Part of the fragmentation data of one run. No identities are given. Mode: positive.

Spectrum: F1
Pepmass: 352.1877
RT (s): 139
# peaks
352.1862	10000
132.0438	2361
106.0663	2065
166.0872	1803
151.0746	1573
158.1489	1509
277.1574	1443
336.1493	1443
297.9773	1213
123.0497	1147
132.0612	1147
247.9352	1147
329.1769	1147
193.1043	1049
195.1116	1016
84.0817	984
256.9965	984
138.0889	951
270.1110	951
152.0794	918
196.0691	918
204.1057	918

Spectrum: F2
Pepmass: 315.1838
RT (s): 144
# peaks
315.1826	10000
298.1541	4451
130.0643	4160
169.0994	2058
313.1389	1655
131.0760	1320
170.0591	1230
167.0756	1141
160.1023	739
243.0692	671
186.1185	626
207.0147	626
298.1224	626
178.0268	582
275.0296	559
164.9671	537
270.9987	537
120.9860	515
212.0764	515
88.0378	492
197.0710	447
268.1410	447

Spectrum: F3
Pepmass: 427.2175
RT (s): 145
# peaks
427.2193	10000
310.1449	4685
238.1145	1260
246.1227	1260
361.0868	1260
353.1795	932
408.2311	932
391.0237	881
266.1134	856
274.1035	856
355.2219	856
311.1376	806
329.1030	806
163.0896	756
245.0167	731
264.1336	731
254.1468	706
378.4601	706
116.0696	655
167.0799	655
183.1041	655
407.0678	655

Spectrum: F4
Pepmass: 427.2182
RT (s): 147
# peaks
427.2189	10000
310.1387	2472
163.0851	1059
292.1307	986
266.1125	841
353.1908	706
206.0887	644
279.1520	613
162.1046	550
305.1302	509
190.0965	478
248.0995	467
264.1278	446
196.1058	405
331.7881	384
179.1090	363
229.9539	363
266.0834	363
197.0844	353
335.1550	353
355.2114	353
407.1769	332

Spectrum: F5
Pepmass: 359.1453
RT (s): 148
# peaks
249.0890	10000
203.0810	6953
341.1283	2659
241.1178	1951
223.1084	1926
176.0689	1757
267.0969	1537
214.0729	1171
130.0900	1073
242.1198	1024
250.0855	1024
116.9619	975
313.0514	975
234.2898	951
215.0746	927
157.0753	878
249.2046	805
303.0037	805
212.9785	781
221.0934	781
139.0069	756
160.0924	707

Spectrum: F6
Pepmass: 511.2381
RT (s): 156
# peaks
511.2361	10000
349.1875	1204
509.1763	562
328.0161	392
350.1956	366
247.1299	357
423.1273	348
399.2274	321
422.1723	321
508.2402	321
215.1796	312
253.0874	312
142.0681	294
424.1605	294
366.0609	285
313.3601	276
200.0356	268
502.2235	259
400.2262	250
171.0795	232
206.0963	223
265.1713	214

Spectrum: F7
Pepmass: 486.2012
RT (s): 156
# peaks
486.2052	10000
293.1615	5234
134.0690	3608
263.1158	1542
300.1023	1418
422.2025	1366
484.2478	1313
247.1548	1296
237.1061	1086
221.1356	999
236.1007	840
484.2018	823
393.2128	788
163.0701	771
190.1042	771
328.1147	701
468.1932	683
484.1725	683
228.0754	630
246.0888	630
294.1720	630
327.2038	613

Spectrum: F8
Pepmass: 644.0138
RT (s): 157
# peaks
644.0107	10000
641.0027	3066
148.0436	1866
642.2092	1700
435.5345	1566
641.5116	1466
622.0488	1267
519.0778	1133
201.0670	1067
584.0426	1067
331.1622	1033
641.0600	1033
511.0840	1000
621.0521	1000
369.1009	967
530.1168	967
200.0798	933
208.0911	933
397.1612	933
602.0252	933
241.1046	900
315.1311	900

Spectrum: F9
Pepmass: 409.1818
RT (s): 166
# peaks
409.1835	10000
407.1909	1990
371.2166	481
407.2406	331
349.1829	289
230.1394	222
233.0718	219
323.2032	209
251.0884	115
203.0979	112
353.2089	112
205.0959	110
164.1057	107
156.0888	102
193.0102	100
313.2030	100
389.2218	100
248.1525	92
233.8881	90
87.1004	87
189.0396	87
294.1663	82

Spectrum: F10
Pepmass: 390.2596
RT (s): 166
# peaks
371.2278	10000
89.0592	3914
133.0856	3674
372.2313	2457
177.1120	1897
388.2536	1732
205.0917	546
221.1375	463
373.2332	407
327.2014	314
283.1741	281
134.0897	272
178.1156	251
265.1657	240

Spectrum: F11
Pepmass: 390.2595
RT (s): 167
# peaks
371.2273	10000
133.0858	4185
89.0593	3738
372.2314	2457
177.1117	1870
388.2541	1631
221.1380	513
373.2320	432
134.0889	344
283.1739	335
327.2012	320
205.0900	318
265.1625	272
178.1154	217

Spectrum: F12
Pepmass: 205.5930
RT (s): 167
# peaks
183.0782	10000
161.0650	4244
139.0526	2720
163.0279	1951
145.0178	1920
189.0430	1547
148.0584	1066
126.0430	981
160.0561	629
171.0316	587
188.8038	522
133.1040	405
187.0519	405
112.9889	362
117.0424	362
120.0423	362
157.0259	362
146.0674	341
164.0323	341
96.0799	320
190.0438	320
124.9879	309

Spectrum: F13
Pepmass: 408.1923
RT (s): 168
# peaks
408.1921	10000
349.1829	4105
350.1876	1009

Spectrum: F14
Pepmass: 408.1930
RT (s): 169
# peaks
408.1937	10000
349.1848	6042
350.1829	839
293.1665	284

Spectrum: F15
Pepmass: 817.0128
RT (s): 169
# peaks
419.0037	10000
420.9991	9424
423.0004	1903
420.0075	1603
422.0058	1387
221.0197	980
416.9994	952
417.9968	866
238.9844	702
240.9848	487
415.9954	436
145.0043	340
236.9819	323
239.9843	289
470.9579	260
423.9944	249
472.9427	249
163.0141	215
416.9297	210
418.4948	204

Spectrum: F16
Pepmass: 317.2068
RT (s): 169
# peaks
158.1174	10000
317.2113	5190
159.1198	2008
112.1135	1046
216.1179	941
164.1153	753
172.1318	732
151.0435	690
220.1105	670
298.1600	670
250.9281	649
251.1438	649
136.9928	627
196.9795	627
281.2491	627
95.0140	607
86.0956	586
315.1434	586
127.1279	565
84.0771	544
90.0529	523
198.1057	502

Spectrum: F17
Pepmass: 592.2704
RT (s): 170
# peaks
592.2700	10000
556.2355	4441
366.2065	2759
154.0870	2532
191.0540	2137
394.2057	1743
127.0401	1702
556.2821	1619
574.2559	1556
267.1346	1390
370.1920	1349
557.2623	1307
193.0954	1224
298.1772	1183
225.1239	1141
252.1713	1038
173.0430	996
575.2588	996
182.0797	975
376.1905	892
132.1077	830
97.0276	809

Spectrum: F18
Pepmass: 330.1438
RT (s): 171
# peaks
249.1183	10000
330.1433	5864
277.0985	740
227.1048	729
250.1203	649
112.0448	558
145.0179	558
184.0825	558
233.0698	535
181.0368	512
123.0635	399
153.0656	387
203.0852	387
168.0840	376
205.0977	376
259.0684	364
304.1409	353
146.0558	342
98.0999	307
118.0694	307
123.1142	307
155.0734	296

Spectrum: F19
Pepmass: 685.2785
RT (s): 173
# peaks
415.2536	10000
133.0856	2201
416.2581	2025
89.0593	1635
177.1118	961
271.0321	933
156.0110	848
221.1381	338
417.2583	293

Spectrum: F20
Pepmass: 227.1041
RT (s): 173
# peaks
227.1048	10000
205.0910	1221
161.0644	643
183.0774	562
207.0536	440
189.0446	379
163.0265	364
181.0396	293
139.0538	172
225.0651	161
145.0173	144
152.0568	90
206.0931	82
148.0558	65
126.0436	63
196.0899	60
218.1030	60
190.0467	52

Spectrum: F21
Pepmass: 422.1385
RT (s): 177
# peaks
422.1357	10000
229.0965	9609
184.0765	8496
183.0916	5659
349.1160	1710
130.0657	1459
230.0970	1077
285.1226	964
185.0779	886
194.0613	859
156.0817	781
188.0669	746
350.1177	642
257.0910	616
214.0854	512
236.0760	486
166.0458	477
168.0688	460
185.1036	425
118.0606	417
155.0730	417
265.1618	391

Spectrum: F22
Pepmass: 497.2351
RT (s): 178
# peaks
497.2359	10000
495.2333	179
251.0779	86
453.2038	86
277.0976	70
460.3330	59
89.0601	58
233.0779	58
404.1927	56
158.0645	54
171.1375	54
173.8772	54
435.4426	54
470.0604	54
495.7351	51

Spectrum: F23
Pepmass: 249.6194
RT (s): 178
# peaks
227.1042	10000
205.0916	4357
207.0545	4241
233.0690	3861
161.0643	3693
183.0779	3494
163.0265	1745
139.0516	1646
189.0445	1624
145.0173	1469
196.0860	1047
181.0369	1004
174.0714	745
228.1036	414
89.0591	405
152.0585	375

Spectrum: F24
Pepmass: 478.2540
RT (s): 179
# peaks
459.2802	10000
476.3061	5352
133.0856	4751
89.0593	4277
177.1117	2452
460.2839	2290
249.1180	1615
221.1385	814
461.2867	532
265.1648	437
371.2270	363
134.0898	345
415.2524	305
309.1905	290
87.0433	217
90.0625	213
131.0702	201

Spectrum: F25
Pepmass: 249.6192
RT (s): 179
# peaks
227.1052	10000
207.0538	4425
205.0908	3415
161.0654	3197
183.0766	2326
189.0433	2306
145.0177	1959
233.0714	1871
163.0272	1814
181.0377	995
139.0520	943
196.0799	694
234.0718	668
225.0662	596
218.1005	591
174.0710	549
152.0647	534
228.1059	513

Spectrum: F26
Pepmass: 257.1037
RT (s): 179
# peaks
257.1056	10000
182.0600	3303
147.0388	3264
249.0411	1520
204.0757	1403
183.0773	1101
235.0933	970
205.0919	957
148.0402	878
181.0561	852
248.0490	839
226.0757	826
116.9632	800
179.0036	800
160.0492	786
152.0613	747
160.9855	708
225.0621	695
233.0673	642
231.0361	629
138.0309	603
162.0447	485

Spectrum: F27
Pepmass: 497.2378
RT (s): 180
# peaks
495.2412	10000
497.2383	1680
437.2375	1153
438.2385	209

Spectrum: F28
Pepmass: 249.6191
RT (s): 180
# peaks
227.1055	10000
205.0918	6488
207.0552	4863
161.0655	4463
233.0709	4337
174.0722	2562
183.0787	2246
189.0420	2204
145.0163	2039
228.1058	1391
231.0565	1322
196.0840	1281
89.0587	799
179.9503	799
234.0734	799
218.1005	703
181.0373	675
225.0667	661
151.0590	579
163.0251	565
161.0397	510
169.0875	496

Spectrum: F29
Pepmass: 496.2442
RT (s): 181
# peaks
496.2445	10000
437.2352	4997
438.2401	714
493.2963	206

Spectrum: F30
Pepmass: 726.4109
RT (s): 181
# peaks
726.4176	10000
547.3301	3936
133.0875	3511
569.3168	2715
89.0592	1769
548.3466	1755
177.1112	1444
570.3282	847
548.3116	822
547.2839	710
221.1347	648
561.3196	610
131.0680	560
235.0872	511
723.3619	511
283.1709	486
558.4266	486
345.9536	436
434.0891	423
415.0784	411
228.0150	386
312.1158	386

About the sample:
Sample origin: Homo sapiens
Instrument: maXis
Study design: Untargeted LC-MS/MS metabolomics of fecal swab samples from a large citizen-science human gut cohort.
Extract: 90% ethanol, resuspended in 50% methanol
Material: feces
Clinical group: unhealthy (not otherwise specified)
Project: AmericanGut3K dataset
